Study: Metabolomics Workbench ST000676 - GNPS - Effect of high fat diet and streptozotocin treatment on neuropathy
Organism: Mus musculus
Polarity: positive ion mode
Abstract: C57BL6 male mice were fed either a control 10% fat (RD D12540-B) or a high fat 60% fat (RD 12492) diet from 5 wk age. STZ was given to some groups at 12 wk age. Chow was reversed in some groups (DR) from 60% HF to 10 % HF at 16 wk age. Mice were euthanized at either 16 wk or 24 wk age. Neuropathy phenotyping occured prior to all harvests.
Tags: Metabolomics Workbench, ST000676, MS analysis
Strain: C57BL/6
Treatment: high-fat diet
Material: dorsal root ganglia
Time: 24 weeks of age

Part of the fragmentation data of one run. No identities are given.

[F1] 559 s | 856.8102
- Main peaks: 466.5346
- Other peaks: 838.7111 821.5999 791.5506 773.5491 761.5050 715.6579 600.5064 184.0733

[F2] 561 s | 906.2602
- Main peaks: 906.2598 429.0853
- Other peaks: 889.2262 717.6671 651.1429 577.1317 503.1076 489.0567 415.0346 369.1219 355.0698 341.0193 295.1033 281.0498 267.0016 221.0840 207.0316

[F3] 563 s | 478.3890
- Main peaks: 478.3890 88.1130

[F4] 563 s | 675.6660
- Main peaks: 640.6299
- Other peaks: 675.6664 658.6403 360.3527

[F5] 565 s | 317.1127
- Main peaks: 317.1149
- Other peaks: 258.2505 256.9859 256.9680 215.1311 95.0846 88.1141 69.0776

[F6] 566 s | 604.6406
- Main peaks: 604.6357
- Other peaks: 586.6015 441.3280 326.3732 282.2754 197.0822 149.1301

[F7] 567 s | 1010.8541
- Main peaks: 1010.8464 992.8499 574.5571
- Other peaks: 620.6013 592.5714 313.2757 264.2688

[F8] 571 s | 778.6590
- Main peaks: 778.6551 743.6244 473.3311
- Other peaks: 776.1517 761.6648 761.6317 760.7440 760.6311 725.6219 713.5803 663.6262 637.5595 605.5510 491.3357 489.3355 482.5508 481.5495 480.5560 479.3066 461.2960 461.2741 392.3131 237.0412 221.0483 209.0144 193.0183 116.1433

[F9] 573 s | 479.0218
- Main peaks: 88.1128
- Other peaks: 448.8434 89.1151

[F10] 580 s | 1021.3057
- Main peaks: 1003.9089 1003.8656 1002.8778 576.5735 264.2709
- Other peaks: 1003.1653 630.6036 620.6054 605.6033 604.6226 604.5991 603.5844 602.5845 602.5632 595.5983 577.5835 576.5502 575.5748 559.5581 558.5626 538.5378 427.2938 401.2894 383.2856 265.2805 240.2457 239.2391 59.0634

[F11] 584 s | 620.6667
- Main peaks: 620.6622 602.5858 264.2693
- Other peaks: 603.5787 603.4575 602.6732 590.6144 590.5815 560.5972 526.8973 525.2125 380.3925 356.3560 354.3686 352.3563 342.3634 341.3967 340.3845 324.3275 320.3266 298.3074 296.2967 282.2780 262.2525 252.2677

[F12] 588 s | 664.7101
- Main peaks: 664.7023 608.3933 606.6559 552.3339 496.2668
- Other peaks: 647.6708 647.5610 647.4474 646.6184 629.6924 629.6516 629.5460 629.5208 628.6060 628.5795 607.3932 551.3291 549.4902 495.2670 494.5625 440.2133 439.1960 384.1445 340.3552 284.2918 264.2677 262.2533 59.0629

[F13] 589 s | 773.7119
- Main peaks: 495.5696 494.5647

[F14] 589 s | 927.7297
- Main peaks: 927.7327 771.6066
- Other peaks: 881.7205 853.7297 827.6387 813.6218 811.6405 797.6248 787.6022 785.5907 783.6492 782.6437 781.6326 769.5955 768.6118 742.6039 741.6049 740.5950 739.5829 727.5807 725.5762 684.5344 671.5269 658.5207 656.4985 599.4988 487.3742 461.3600

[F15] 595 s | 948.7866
- Main peaks: 948.7861
- Other peaks: 803.6990 802.6949 792.6733 791.6756 785.6620 763.6689 761.6494 679.5767 677.5566 617.5143 603.5321 602.5228 601.5184 533.4218 509.3838 507.3723 505.4254 504.4175 503.4092 493.3904 491.3714 465.3918 464.3875 463.3800 449.3667 381.2985 339.2869

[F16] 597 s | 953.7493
- Main peaks: 953.7360 848.8040
- Other peaks: 907.7336 853.6569 846.5755 846.5202 809.6824 808.6552 807.6535 797.6263 796.6308 795.6099 792.7418 792.7039 768.6228 767.6337 766.6083 753.5919 684.5510 684.5214 655.4893 601.5181 600.4980 574.5024 509.5867 487.3727 101.1093 88.1121

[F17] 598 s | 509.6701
- Main peaks: 507.9635 285.3335 284.3301 257.3022 256.2984

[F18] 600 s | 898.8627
- Main peaks: 881.7494 601.5097 600.5062 599.5013 508.5806
- Other peaks: 863.7435 603.5258 602.5204 598.4904

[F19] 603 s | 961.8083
- Main peaks: 961.7993 901.7211
- Other peaks: 958.7476 944.7994 926.8008 925.6995 903.7847 903.7241 903.6642 876.7446 876.7090 874.7656 874.7141 623.5126 601.5132 599.5043 509.5883 508.5791 59.0622

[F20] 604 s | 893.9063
- Main peaks: 893.9003 877.7171 876.7171 858.7104 828.6600 825.6865 799.6953 623.5139 621.4926 578.5285 549.5157 549.4760 548.4785 88.1133
- Other peaks: 890.8563 877.7499 875.8385 859.6981 858.6748 816.6688 800.6682 795.6519 577.5280 576.3781 575.4925 508.6015 323.0876 89.1157

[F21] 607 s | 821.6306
- Main peaks: 604.5391 578.5217 576.5062 575.5028 550.4901 549.4872 548.4750 547.4720 524.4749 523.4720 522.4603 521.4568
- Other peaks: 819.1124 804.7172 786.7025 603.5346 577.5182 520.4451 313.2735 264.2398 263.2370 239.2365 237.2211 211.2047

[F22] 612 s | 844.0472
- Main peaks: 659.5955 571.4740 547.4659 184.0713
- Other peaks: 573.5273 549.4830

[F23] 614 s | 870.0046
- Main peaks: 853.7477 685.6175 615.4984 599.5143 599.4916 591.6548 575.5001 573.5024 573.4797 571.4812 549.4815 534.5881 313.2713 184.0729 179.1796
- Other peaks: 855.7367 852.7418 597.4847 549.5082 523.4483

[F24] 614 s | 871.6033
- Main peaks: 855.7493 854.7305 686.6211 604.5381 603.5380 601.5142 600.5139 599.4991 598.4965 577.5237 576.5035 575.5034 574.4934 573.4889 572.4874 571.4782 550.4929 184.0725
- Other peaks: 870.0093 836.7416 602.5184 598.4717 597.4752 572.4589 551.5113 549.4867 522.5994 311.2605

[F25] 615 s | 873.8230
- Main peaks: 856.7471 838.7365 602.5215 601.5197 600.5065 599.5026 578.5219 577.5176 576.5051 575.5018 574.4906 573.4874
- Other peaks: 870.9785 855.7430 604.5383 603.5349 572.4750 550.4886 339.2888 337.2744 314.2759 313.2733 264.2407 263.2368 262.2246 261.2212 245.2258 239.2359

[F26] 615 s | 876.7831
- Main peaks: 876.7857 577.5059
- Other peaks: 873.9917 859.7576 841.7491 691.6695 691.6443 605.5310 604.5362 603.5200 602.5109 601.5130 600.5064 599.5067 581.5382 580.5293 579.5207 578.5162 576.4995 575.4992 574.4897 264.2419

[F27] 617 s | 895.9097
- Main peaks: 827.7057 712.6113 623.4984 575.5051 551.5026 88.1136
- Other peaks: 893.8627 879.7503 878.7399 860.7021 836.6323 835.6727 712.6587 623.5298 610.8792 608.8854 599.4985 597.4818 596.8480 593.8538 593.8116 592.8458 591.8290 573.4716 293.2303 89.1154 89.0762

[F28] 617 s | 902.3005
- Main peaks: 613.8918 602.5163 597.8637
- Other peaks: 885.7709 884.7729 614.8935 612.8863 606.5436 605.5341 604.5281 603.5257 601.5068 600.5047 598.8664 596.8534

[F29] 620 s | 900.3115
- Main peaks: 883.7626 882.7625 627.5228 626.5211 603.5268 602.5209 601.5159 600.5057 599.5003 579.5266 578.5217 577.5189
- Other peaks: 900.3124 864.7532 625.5199 605.5428 604.5371 576.5060 575.5056 552.5081 340.2934 339.2893 314.2744 313.2738 288.2392 287.2377 269.2250 203.1787

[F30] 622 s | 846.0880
- Main peaks: 829.7414 661.6172 661.5917 575.5021 574.4951 573.4860 549.4812 547.4555 537.6086 536.6257 536.6039 184.0691
- Other peaks: 660.5933 601.5471 601.5203 562.6299 551.4988 549.5093 549.4608 547.5067 537.6266 313.2726 185.0761 116.1454

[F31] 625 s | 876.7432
- Main peaks: 859.7677 605.5414 604.5386 603.5257 602.5223 601.5198 579.5249 578.5214 577.5109 576.5067 575.5031
- Other peaks: 873.9889 841.7549 574.4892 339.2884 314.2764 313.2727 266.2555 265.2491 264.2395 263.2359

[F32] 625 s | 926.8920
- Main peaks: 909.7913 629.5507 627.5358 601.5197 536.6130
- Other peaks: 923.8516 891.7809 628.5377 626.5258 625.5148 605.5407 604.5388 603.5327 599.5025 579.5262 578.5252 339.2885

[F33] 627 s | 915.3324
- Main peaks: 915.3333 612.8844 611.8799 610.8725
- Other peaks: 614.8987 613.8902 609.8641

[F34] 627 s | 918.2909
- Main peaks: 614.8976 613.8915 612.8862
- Other peaks: 611.9023

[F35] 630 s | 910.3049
- Main peaks: 910.2994 907.7661 608.8590
- Other peaks: 892.7930 629.5503 628.5179 627.5443 612.8930 611.9001 611.8693 610.8796 610.8638 610.5151 609.8754 608.8940 607.8585 607.8361 606.8997 606.8611 606.8384 605.8470 604.5522 578.5151 577.5215 553.4957 287.2404

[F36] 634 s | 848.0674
- Main peaks: 662.6246 577.5231 576.5106 575.5037 574.5015 551.5029 549.5008 549.4786
- Other peaks: 812.8485 760.8106 663.6227 602.5247 576.5522 576.4976 573.4802 573.4671 551.5244 550.4834 548.4866 548.4562 547.4839 313.2770 263.2424 239.2326 237.2436 184.0736 116.1456

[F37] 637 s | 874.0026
- Main peaks: 857.7462 856.7438 689.6379 602.5275 601.5206 600.5070 577.5255 576.5103 575.5052 574.4873 573.4945 184.0732
- Other peaks: 688.6497 688.6053 603.5297 599.5088 263.2395 185.0743

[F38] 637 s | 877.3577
- Main peaks: 604.5379 603.5340 580.5370 579.5331 578.5212 577.5176 576.5074 575.5033
- Other peaks: 860.7803 859.7737 606.5527 605.5505 265.2517

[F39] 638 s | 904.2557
- Main peaks: 606.5524 605.5453 604.5370 603.5332 602.5228 601.5196
- Other peaks: 887.7973 886.7967 630.5549 629.5505 607.5589 578.5229 576.5086 339.2902 266.2565 265.2528

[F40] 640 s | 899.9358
- Main peaks: 882.7633 603.5345 602.5201 601.5152 600.5046 599.5019
- Other peaks: 899.9294 883.7867 864.7538 627.5164 626.5283 604.5412 578.5135 577.5230

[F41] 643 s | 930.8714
- Main peaks: 913.8133 633.5723 632.5680 631.5584 630.5529 629.5461 628.5343 607.5556 606.5517 605.5422 604.5338 603.5262 602.5214 601.5147
- Other peaks: 927.8587 895.7985 872.7156 657.5744 656.5668 627.5353 600.5035 581.5375 580.5386 579.5265

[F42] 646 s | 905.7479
- Main peaks: 632.5699 631.5668 606.5529 605.5496 604.5387 603.5349 578.5239 577.5200
- Other peaks: 902.9376 888.8135 265.2521

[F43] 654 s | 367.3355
- Main peaks: 89.1157 88.1127
- Other peaks: 367.3359 322.3101

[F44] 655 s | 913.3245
- Main peaks: 913.3223 610.8708 609.8625 608.8598
- Other peaks: 896.8340 896.7952 895.8071 613.8911 612.8881 612.5448 611.8817 607.8484 592.5718 591.5773 566.5606 565.5596

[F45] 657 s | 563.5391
- Main peaks: 563.5408
- Other peaks: 529.9156 529.8799 503.1201 313.3590 285.3383 285.1683 229.1056 127.0898

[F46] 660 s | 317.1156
- Main peaks: 282.2527 256.9754 256.9592 246.2437 89.1199 88.1168 86.1013
- Other peaks: 233.1468 157.0851 102.1249

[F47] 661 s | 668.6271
- Main peaks: 633.5834 593.6829 369.3683 369.3484
- Other peaks: 567.6354 567.6085 566.6186 328.3409 300.3210 217.1958 161.1304 133.0960

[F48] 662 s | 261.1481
- Main peaks: 242.9769 220.0550 200.0533 174.0867 159.0308 158.9987 152.1091 141.0372 140.0032 99.9801 98.9762 96.0884 81.0698
- Other peaks: 201.0568 141.0037

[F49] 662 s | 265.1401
- Main peaks: 265.1415 205.0848 149.0219
- Other peaks: 223.9804 223.0956 191.0702 121.0286

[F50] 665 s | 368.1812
- Main peaks: 89.1166 88.1133
- Other peaks: 351.1986 323.3115 259.2433 199.9611 175.1463 102.1298 102.0927 90.1181

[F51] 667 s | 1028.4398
- Main peaks: 1028.4390 635.9393 634.9314
- Other peaks: 970.8463 946.8362 903.3506 761.0258 760.9892 760.0222 636.9598 616.9222 594.6809 535.8485 225.2021
